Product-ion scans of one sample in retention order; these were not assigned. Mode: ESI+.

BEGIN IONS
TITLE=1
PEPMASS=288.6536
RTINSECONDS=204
81.077 121
86.103 999
98.990 526
102.096 274
104.113 864
105.049 174
105.077 164
116.993 128
118.927 274
125.007 789
134.999 192
136.937 594
142.987 114
150.021 114
154.948 370
157.001 195
163.009 117
180.961 395
184.076 647
184.930 117
185.081 160
188.928 132
190.967 867
192.957 128
198.982 164
199.933 117
208.909 164
208.937 124
210.990 121
216.980 146
224.000 128
228.984 192
240.110 299
240.972 124
259.015 188
272.985 164
END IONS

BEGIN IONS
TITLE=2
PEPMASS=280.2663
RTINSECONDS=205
79.062 495
81.077 998
82.081 126
83.092 166
84.093 113
86.104 697
91.061 238
93.077 260
95.092 666
98.990 164
104.113 789
105.074 157
107.094 164
109.106 232
112.998 172
118.927 327
119.091 127
125.005 369
131.008 150
133.111 81
136.938 568
139.038 86
149.017 168
154.947 684
172.957 687
180.963 204
184.077 999
190.968 770
198.971 132
199.979 101
210.970 109
216.982 287
217.991 139
240.100 101
263.239 198
280.266 203
END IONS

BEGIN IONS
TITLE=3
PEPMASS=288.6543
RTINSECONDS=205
81.077 137
86.104 500
88.040 89
91.059 281
94.080 100
98.991 347
104.112 381
105.112 95
112.996 292
116.997 100
118.925 216
125.006 381
129.998 89
131.004 92
133.008 100
136.939 476
139.030 166
141.038 97
154.946 394
163.010 126
167.035 174
172.957 384
180.962 205
181.032 174
181.977 89
184.045 97
184.077 999
185.079 95
187.080 105
190.930 176
190.965 613
196.962 118
198.969 218
210.975 373
216.982 447
240.102 108
END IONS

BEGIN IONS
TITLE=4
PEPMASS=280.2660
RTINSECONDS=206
79.062 468
81.077 999
83.058 94
83.093 160
86.104 212
91.061 307
93.077 160
95.092 544
97.073 53
97.108 68
104.113 390
105.052 59
105.076 140
107.090 81
109.071 66
109.106 212
112.997 123
118.924 89
119.092 173
121.110 52
123.122 109
125.004 149
131.008 113
136.937 276
154.946 229
162.953 65
172.955 291
180.960 108
184.077 390
190.966 300
198.973 110
210.967 69
216.981 131
240.101 73
245.230 87
280.270 102
END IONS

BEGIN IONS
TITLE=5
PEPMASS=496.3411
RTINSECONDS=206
86.103 545
98.990 59
104.113 135
125.005 526
184.078 999
185.081 50
496.338 41
END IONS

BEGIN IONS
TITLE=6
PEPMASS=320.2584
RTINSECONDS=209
86.105 83
102.096 95
102.923 39
104.114 53
115.061 30
120.061 61
125.006 59
134.077 39
136.933 50
143.994 31
148.046 33
153.988 35
154.946 38
175.927 35
184.079 40
185.076 54
190.968 113
199.947 68
201.942 38
216.077 35
225.958 33
239.236 36
240.094 30
246.956 37
252.004 30
256.935 34
257.064 54
257.095 34
258.020 36
272.004 37
281.113 44
292.126 40
316.964 35
318.243 733
320.257 999
END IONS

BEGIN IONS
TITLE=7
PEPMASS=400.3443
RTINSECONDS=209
85.036 999
86.039 49
144.107 48
398.244 418
400.345 181
END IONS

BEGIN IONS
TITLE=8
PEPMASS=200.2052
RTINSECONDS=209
83.093 27
84.945 25
88.079 60
90.954 61
97.015 30
102.098 91
105.078 34
108.966 42
115.006 20
116.113 59
125.063 26
130.124 29
132.962 103
134.021 48
136.072 33
137.973 42
140.965 26
141.965 23
144.146 27
145.972 23
153.963 34
156.086 39
157.893 33
158.157 17
165.088 72
174.991 21
175.989 57
176.987 61
178.995 22
189.064 38
192.104 25
193.982 61
194.945 18
200.205 999
END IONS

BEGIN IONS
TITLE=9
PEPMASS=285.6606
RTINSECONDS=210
81.079 166
83.090 90
86.104 692
104.113 983
109.030 92
112.997 323
118.928 231
125.003 215
130.028 103
131.007 182
136.937 356
149.020 288
150.023 92
154.946 739
156.976 122
160.981 92
162.950 106
166.066 114
172.959 578
176.983 92
180.961 223
181.998 90
184.077 999
189.964 103
190.966 659
198.973 117
211.886 95
212.090 90
213.944 92
216.980 467
228.980 220
240.103 185
246.995 147
254.995 90
258.049 90
276.849 95
END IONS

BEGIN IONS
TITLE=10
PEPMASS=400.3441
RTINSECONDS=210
85.035 952
86.039 73
144.108 47
398.243 999
400.345 233
END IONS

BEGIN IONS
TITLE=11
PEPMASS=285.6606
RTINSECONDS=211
86.105 431
87.109 110
95.091 99
102.930 103
104.113 999
112.996 123
115.003 113
117.993 96
118.927 212
120.987 96
125.004 370
125.104 120
131.006 195
134.093 110
136.933 243
139.043 116
149.018 243
154.946 523
162.953 274
164.989 130
167.004 113
172.956 339
180.964 376
184.077 647
190.967 424
191.060 96
192.061 106
198.953 123
198.971 147
199.939 133
201.168 130
210.972 171
216.980 609
218.990 113
234.988 96
268.029 110
END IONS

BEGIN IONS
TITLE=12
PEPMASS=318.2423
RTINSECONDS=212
86.104 35
91.063 36
95.015 30
98.990 30
102.100 33
104.114 73
109.108 31
115.063 30
116.079 37
118.924 55
119.066 32
121.044 40
125.005 53
128.008 37
129.033 33
129.074 29
136.933 48
147.001 34
154.944 78
160.969 29
171.004 30
172.958 90
175.008 29
184.076 137
190.967 58
201.922 38
216.945 34
218.194 33
228.983 49
231.927 65
232.926 32
240.107 57
257.938 36
272.995 30
316.228 84
318.244 999
END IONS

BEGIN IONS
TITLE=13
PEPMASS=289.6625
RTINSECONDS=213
79.062 117
84.022 101
86.105 480
93.075 119
95.093 130
97.973 88
98.988 158
102.096 153
102.931 119
104.114 682
106.991 130
118.927 148
125.007 363
131.009 265
133.129 101
136.937 241
137.001 164
139.020 93
148.040 91
149.014 101
154.947 763
159.053 112
172.957 389
180.960 145
184.076 999
188.931 127
190.967 696
192.961 187
198.971 270
210.976 156
216.980 241
231.940 135
244.146 93
246.950 130
272.972 119
276.064 96
END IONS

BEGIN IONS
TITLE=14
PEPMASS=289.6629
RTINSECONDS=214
84.966 100
86.104 494
95.083 100
98.991 264
102.097 191
104.113 896
106.114 91
112.997 429
114.980 100
118.928 100
125.003 494
131.007 132
135.001 94
136.936 402
141.003 120
149.014 156
154.946 555
158.939 188
169.016 103
172.957 764
180.961 170
184.079 999
190.966 450
198.972 335
199.941 226
210.090 126
216.978 150
217.986 123
226.998 112
232.949 112
242.017 94
245.956 132
249.002 118
256.007 123
270.275 109
272.014 123
END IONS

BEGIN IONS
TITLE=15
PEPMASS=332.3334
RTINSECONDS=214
91.061 999
240.272 187
332.334 250
END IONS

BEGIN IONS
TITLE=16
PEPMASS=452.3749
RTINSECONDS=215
79.063 41
85.035 999
95.091 78
125.005 43
133.106 47
144.106 130
170.966 44
184.077 53
452.375 329
END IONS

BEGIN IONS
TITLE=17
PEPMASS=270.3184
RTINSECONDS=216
81.079 127
83.093 39
86.100 73
93.077 37
95.057 46
102.932 119
105.079 80
118.914 73
125.006 61
133.071 217
136.935 163
137.045 56
137.101 54
154.921 49
154.947 217
156.964 34
159.196 66
172.956 236
172.993 71
173.926 51
173.975 46
181.009 44
189.111 44
190.966 251
192.975 51
196.009 44
203.065 71
207.221 71
208.902 49
216.926 73
230.943 63
232.965 58
240.858 41
242.190 39
264.922 49
270.316 999
END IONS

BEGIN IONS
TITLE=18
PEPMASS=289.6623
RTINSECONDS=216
81.076 187
86.103 305
91.061 110
95.094 187
104.114 353
131.009 276
133.037 126
135.026 110
136.918 110
136.937 309
138.967 118
149.018 199
149.960 134
150.056 122
154.945 552
155.023 138
164.965 142
172.951 288
173.001 150
180.963 349
181.970 150
184.052 126
184.079 999
190.960 475
192.965 146
198.976 126
212.911 114
214.942 175
215.973 142
216.980 183
228.983 134
233.168 118
237.116 130
242.912 114
246.929 162
255.956 292
END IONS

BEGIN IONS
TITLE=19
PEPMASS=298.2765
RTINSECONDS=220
79.062 403
80.067 65
81.077 999
83.055 87
83.093 431
91.061 495
93.076 516
95.091 899
97.072 216
97.108 222
105.052 88
105.074 217
107.092 230
109.070 72
109.107 226
111.089 124
118.928 96
121.108 80
123.084 92
123.122 110
133.104 80
136.934 121
161.136 125
169.165 73
172.953 178
174.994 92
175.153 66
184.076 73
190.966 122
198.969 106
212.921 92
245.229 92
246.237 94
263.241 154
280.266 70
298.281 83
END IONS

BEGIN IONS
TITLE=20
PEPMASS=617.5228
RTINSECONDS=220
86.103 42
91.059 91
98.990 87
125.004 57
133.108 48
184.078 124
318.242 450
319.244 102
320.258 999
321.262 193
END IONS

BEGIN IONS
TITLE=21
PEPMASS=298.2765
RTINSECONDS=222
79.062 491
80.065 165
81.077 999
83.059 96
83.093 590
85.072 84
91.060 160
93.078 105
95.093 839
97.108 116
98.113 110
105.080 128
107.092 93
109.108 139
115.061 96
117.075 139
121.106 212
123.121 168
136.937 619
147.120 125
151.154 96
153.129 93
154.946 192
158.933 125
161.143 119
172.957 264
173.122 105
179.192 99
184.074 122
184.183 90
190.968 177
219.212 87
228.986 197
263.248 105
279.240 122
280.241 174
END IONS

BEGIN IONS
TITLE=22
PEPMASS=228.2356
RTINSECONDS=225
77.048 10
78.015 9
79.061 12
81.062 12
81.077 34
84.967 25
85.071 22
85.107 17
86.105 14
88.083 163
96.078 12
99.122 10
102.098 76
109.095 14
114.095 12
115.059 12
116.115 22
116.975 20
118.971 37
119.978 11
126.141 14
130.126 10
137.059 9
144.053 16
144.997 11
150.068 11
152.960 9
163.032 14
163.947 12
172.177 12
181.107 23
181.962 13
186.190 12
187.950 13
218.066 13
228.235 999
END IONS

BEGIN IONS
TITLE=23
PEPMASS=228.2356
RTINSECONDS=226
81.076 32
83.057 38
83.091 15
84.969 14
85.108 21
86.068 25
87.049 16
88.031 17
88.083 259
92.995 16
100.042 19
102.096 195
103.096 17
108.963 14
112.115 19
114.097 11
116.113 22
118.975 55
119.978 32
130.968 11
131.130 14
139.094 17
142.990 13
144.144 13
153.031 22
153.958 14
155.987 18
171.109 15
186.191 17
190.970 15
199.179 17
202.218 15
205.051 11
210.926 14
216.061 20
228.235 999
END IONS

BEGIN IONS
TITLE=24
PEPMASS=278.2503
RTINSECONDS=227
79.062 340
81.077 999
82.081 136
83.093 237
85.110 56
86.102 120
91.060 205
93.076 302
95.058 71
95.091 780
97.068 66
98.982 53
105.052 159
105.075 122
107.091 232
109.104 366
110.113 104
119.090 102
120.098 64
121.106 143
123.126 92
135.126 77
136.936 133
149.029 184
150.030 56
154.952 159
161.136 102
166.089 56
172.958 66
173.137 90
184.029 72
184.082 57
190.967 215
213.924 90
261.225 84
278.250 102
END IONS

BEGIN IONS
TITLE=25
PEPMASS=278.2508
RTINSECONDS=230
79.063 343
81.076 999
82.081 98
83.057 45
83.090 91
85.073 49
91.059 133
93.077 440
95.092 763
96.096 61
97.109 41
105.076 101
107.091 150
109.107 226
117.074 103
119.091 112
121.106 142
123.124 99
131.090 61
132.098 41
135.120 95
136.937 65
137.139 61
138.140 41
145.105 52
149.137 63
159.120 48
172.958 49
173.137 61
190.967 105
203.939 52
243.215 48
261.226 72
END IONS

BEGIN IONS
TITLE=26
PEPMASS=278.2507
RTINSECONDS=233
79.062 202
80.067 42
81.078 999
82.080 95
83.093 133
91.060 77
93.077 183
95.092 535
104.113 48
105.052 131
105.074 84
107.092 112
109.106 216
111.027 42
119.090 48
121.107 57
123.122 79
131.089 102
133.100 43
135.125 50
136.938 139
147.120 58
154.945 195
159.120 83
172.960 53
189.166 49
190.967 152
210.972 56
245.232 41
261.224 82
END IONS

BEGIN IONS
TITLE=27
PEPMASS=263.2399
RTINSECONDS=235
79.062 596
80.066 109
81.078 999
82.080 207
83.095 226
84.964 132
85.071 75
91.063 90
92.063 109
94.079 177
95.073 106
95.092 716
98.071 98
98.980 87
105.050 90
105.082 128
109.107 162
116.977 98
117.061 83
121.105 177
123.122 136
125.107 98
131.001 121
137.136 106
147.122 181
151.148 117
162.061 98
178.989 140
180.097 79
200.902 106
207.169 121
219.210 90
245.225 136
249.911 90
256.892 75
263.241 464
END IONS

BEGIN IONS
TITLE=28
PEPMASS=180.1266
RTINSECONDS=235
77.044 447
79.062 999
83.093 611
96.992 623
99.039 294
99.988 294
115.005 317
116.006 294
132.068 423
146.019 447
146.094 494
152.954 353
156.008 400
156.043 329
160.117 294
165.049 376
170.053 635
171.036 294
175.058 400
178.120 705
END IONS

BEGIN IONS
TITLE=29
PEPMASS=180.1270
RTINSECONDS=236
93.028 526
95.080 339
107.090 437
110.100 339
128.009 678
133.011 482
135.062 303
137.034 321
141.030 437
144.094 321
146.014 518
147.023 285
150.097 294
157.019 277
160.034 526
166.046 312
169.120 999
172.029 285
177.048 598
178.043 312
178.127 553
END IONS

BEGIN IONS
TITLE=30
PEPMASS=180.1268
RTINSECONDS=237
95.094 478
98.036 287
105.055 309
109.995 375
111.025 301
116.007 323
128.007 455
133.008 602
134.015 323
138.035 257
139.010 279
141.028 389
146.020 735
148.083 279
153.025 228
159.039 426
164.028 639
168.789 309
168.812 257
169.030 367
169.122 999
170.055 397
171.036 235
177.055 521
178.127 867
END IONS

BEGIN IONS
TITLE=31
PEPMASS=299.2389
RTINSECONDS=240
81.076 217
84.091 50
85.020 49
86.068 53
88.086 115
88.117 47
95.088 48
102.097 84
108.084 50
116.981 48
128.008 55
136.935 74
168.818 41
172.956 81
177.816 52
190.966 47
191.062 41
202.078 119
249.206 61
256.267 999
257.268 249
258.145 63
284.166 41
END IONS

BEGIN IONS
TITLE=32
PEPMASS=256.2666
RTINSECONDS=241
79.063 18
81.077 21
83.059 9
83.094 29
88.083 216
102.098 104
116.112 41
130.129 34
144.143 17
172.174 9
256.267 999
END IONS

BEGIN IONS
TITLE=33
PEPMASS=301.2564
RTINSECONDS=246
83.092 183
90.870 191
97.106 164
123.015 130
125.061 137
142.025 137
152.042 191
159.040 294
160.178 175
169.822 122
170.132 278
174.051 202
179.136 137
184.100 149
188.066 118
188.134 275
190.970 137
202.055 145
202.077 381
214.078 114
216.094 114
230.109 191
238.125 179
242.109 141
256.128 202
258.137 305
259.128 122
272.157 168
301.255 999
END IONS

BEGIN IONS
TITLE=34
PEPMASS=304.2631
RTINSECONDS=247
79.060 40
81.076 99
86.098 24
93.076 38
95.065 52
95.091 37
105.074 49
113.001 37
113.067 49
115.024 35
153.132 37
154.948 26
159.008 27
172.952 53
173.090 50
179.043 34
181.039 53
190.968 40
195.071 24
212.222 41
213.080 46
228.959 46
235.175 78
256.130 46
269.235 27
270.149 35
281.166 32
302.237 75
304.262 999
END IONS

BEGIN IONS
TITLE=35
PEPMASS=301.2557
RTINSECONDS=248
79.062 999
81.040 282
81.078 572
89.976 282
91.063 814
97.999 266
100.078 242
110.105 395
141.033 234
156.122 250
159.036 435
160.038 483
169.126 290
179.135 419
184.067 290
185.015 234
188.065 338
190.969 435
198.020 314
202.081 902
216.097 346
228.097 403
230.114 387
234.115 298
238.116 660
241.064 274
256.126 677
258.142 765
282.276 379
301.254 354
END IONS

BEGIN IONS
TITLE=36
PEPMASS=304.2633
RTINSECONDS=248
86.065 67
91.060 160
97.996 51
102.931 54
105.051 80
105.079 83
119.088 83
129.075 86
129.998 74
133.112 128
135.122 109
143.067 86
147.125 96
154.949 106
163.031 61
171.059 70
172.950 90
174.993 93
179.132 112
189.163 58
192.947 83
201.053 67
203.893 74
225.049 61
228.981 74
232.081 64
240.814 51
302.251 125
304.261 999
END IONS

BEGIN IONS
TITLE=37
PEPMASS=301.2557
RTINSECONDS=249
81.037 307
82.021 327
92.066 259
93.078 384
96.987 250
110.982 317
115.001 596
121.065 365
136.935 471
146.020 739
147.114 250
148.117 279
165.039 327
169.121 327
170.130 577
171.041 288
177.171 259
179.136 577
188.035 269
188.138 922
189.041 346
190.971 365
192.054 250
201.085 279
207.212 240
212.096 500
242.110 250
244.125 442
248.123 307
252.131 269
254.131 250
282.280 240
301.255 999
END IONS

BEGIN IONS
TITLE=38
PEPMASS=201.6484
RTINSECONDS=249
76.018 203
95.093 461
96.092 189
99.042 217
100.047 189
100.997 196
107.094 238
108.025 259
109.994 196
114.049 230
116.006 280
119.055 196
125.017 210
133.013 196
137.032 196
155.042 196
156.037 342
157.021 196
160.045 391
160.109 196
161.123 196
164.027 217
170.127 405
176.060 203
178.040 230
179.135 999
188.065 531
188.136 286
END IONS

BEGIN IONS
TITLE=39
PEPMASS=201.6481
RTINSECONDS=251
79.060 507
88.085 319
94.028 492
95.066 507
95.947 391
96.085 420
101.018 463
106.041 434
111.089 550
112.053 449
119.992 463
127.983 348
130.059 391
138.133 391
139.087 405
153.051 348
153.102 434
159.038 478
161.120 362
164.030 579
169.026 811
180.169 507
184.071 999
188.061 941
188.137 463
190.130 463
192.072 507
END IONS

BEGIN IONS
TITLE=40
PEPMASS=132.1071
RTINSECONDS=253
74.945 189
85.091 101
86.102 999
88.013 222
90.066 189
92.952 218
93.963 80
97.016 726
98.013 491
104.960 109
106.006 105
106.022 504
106.137 71
107.018 155
110.964 101
115.971 420
116.979 306
117.968 92
118.967 155
119.964 84
124.967 155
END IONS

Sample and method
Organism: Mus musculus
Instrument: impact
Study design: Mouse ears were infected intradermally with Leishmania major or left uninfected, and tissue from the lesion center and the surrounding edge was collected 8 weeks later. The study asks how infection changes host tissue metabolite profiles, mainly glycerophosphocholines.
Run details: material: ear tissue, lesion site or matched center; extract: aqueous (50% methanol); time: 8 weeks post-infection; treatment: uninfected control
Study: Leishmania major ear infection Apr 2017
Repository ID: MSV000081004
